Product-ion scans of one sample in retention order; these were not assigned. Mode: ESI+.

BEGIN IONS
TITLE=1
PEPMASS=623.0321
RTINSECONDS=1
623.0320 100
540.0031 86
477.9846 32
558.0134 29
455.9808 17
475.9885 16
393.9605 14
415.9632 13
413.9698 12
331.9389 10
541.0056 10
351.9474 7
457.9781 6
289.9252 5
END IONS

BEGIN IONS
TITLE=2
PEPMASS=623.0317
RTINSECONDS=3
623.0317 100
540.0026 79
477.9835 30
558.0145 30
475.9870 16
455.9803 14
393.9599 14
415.9645 11
413.9681 9
541.0052 9
331.9395 7
289.9247 6
351.9472 6
457.9769 5
END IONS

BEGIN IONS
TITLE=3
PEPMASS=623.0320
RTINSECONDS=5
623.0323 100
540.0026 75
477.9831 32
558.0137 28
393.9613 17
475.9881 17
455.9796 15
413.9680 10
415.9636 10
541.0057 8
331.9377 7
351.9460 6
457.9757 5
353.9431 4
END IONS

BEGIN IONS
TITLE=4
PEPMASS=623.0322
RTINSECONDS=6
623.0327 100
540.0031 82
477.9834 36
558.0135 33
475.9873 19
393.9608 17
455.9809 16
415.9643 12
413.9676 10
331.9395 10
541.0079 9
351.9460 7
457.9764 6
478.9860 5
END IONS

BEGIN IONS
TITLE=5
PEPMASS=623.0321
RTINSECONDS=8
623.0323 100
540.0027 88
477.9840 36
558.0142 31
475.9870 20
455.9813 17
393.9609 16
413.9678 13
415.9622 12
541.0057 11
331.9402 9
457.9771 7
351.9473 6
289.9258 5
END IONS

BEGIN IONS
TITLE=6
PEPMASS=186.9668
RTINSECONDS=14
104.9494 100
138.9910 41
120.9765 22
101.9664 17
137.9940 16
118.9776 15
119.9795 13
102.9631 11
136.9904 10
84.9910 10
162.0105 6
109.0345 6
112.9582 5
END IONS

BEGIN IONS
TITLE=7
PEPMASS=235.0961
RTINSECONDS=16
110.0293 100
235.0963 46
162.0704 12
82.0040 9
217.0840 7
207.0984 6
154.0397 6
70.0131 5
166.0289 5
83.0126 5
92.9988 4
111.0323 4
149.0360 4
120.9999 3
END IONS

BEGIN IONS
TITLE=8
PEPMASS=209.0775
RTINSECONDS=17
110.0296 100
136.0498 26
82.0035 16
125.0322 13
209.0757 11
181.0795 11
95.0149 11
148.0523 10
83.0124 7
80.9968 5
92.9985 5
166.0293 4
192.0503 4
111.0333 4
END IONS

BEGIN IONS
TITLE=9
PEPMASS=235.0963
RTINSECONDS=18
110.0293 100
235.0961 59
162.0701 15
217.0835 10
207.0977 9
82.0039 8
154.0395 6
83.0121 6
111.0324 6
166.0297 5
70.0135 5
92.9986 4
121.0001 4
149.0366 3
END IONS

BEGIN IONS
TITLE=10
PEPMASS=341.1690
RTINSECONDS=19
244.1073 100
147.0414 65
70.0132 27
130.0114 27
227.0798 15
341.1681 13
245.1107 11
110.0288 9
215.1138 7
98.0148 7
84.0329 7
126.0168 6
148.0450 5
129.0639 4
END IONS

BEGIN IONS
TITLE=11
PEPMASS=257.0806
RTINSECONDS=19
110.0292 100
98.9310 56
116.9461 46
134.9598 44
112.0088 44
84.0323 44
150.9334 42
155.0477 41
257.0814 29
83.9967 28
155.9417 26
129.0635 26
132.9212 25
173.9537 25
END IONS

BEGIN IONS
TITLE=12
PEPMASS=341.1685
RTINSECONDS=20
244.1076 100
147.0413 71
70.0130 27
130.0122 26
215.1145 16
341.1696 14
110.0298 11
245.1092 10
227.0796 10
98.0159 9
84.0331 8
126.0164 8
259.0394 6
83.9963 5
END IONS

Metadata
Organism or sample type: Pseudomonas fluorescens
Instrument: impact HD
Study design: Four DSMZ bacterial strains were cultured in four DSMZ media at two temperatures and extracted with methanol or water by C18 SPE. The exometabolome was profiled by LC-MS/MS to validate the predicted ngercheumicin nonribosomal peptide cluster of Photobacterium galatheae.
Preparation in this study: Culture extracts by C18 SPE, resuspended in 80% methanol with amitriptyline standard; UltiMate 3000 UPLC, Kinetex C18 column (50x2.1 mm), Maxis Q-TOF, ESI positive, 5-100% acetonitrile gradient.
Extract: methanol
Medium: DSMZ medium 830
Strain: DSM 106121
Setting: growth temperature 28 C
Dataset: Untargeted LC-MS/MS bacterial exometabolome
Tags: Natural products
Repository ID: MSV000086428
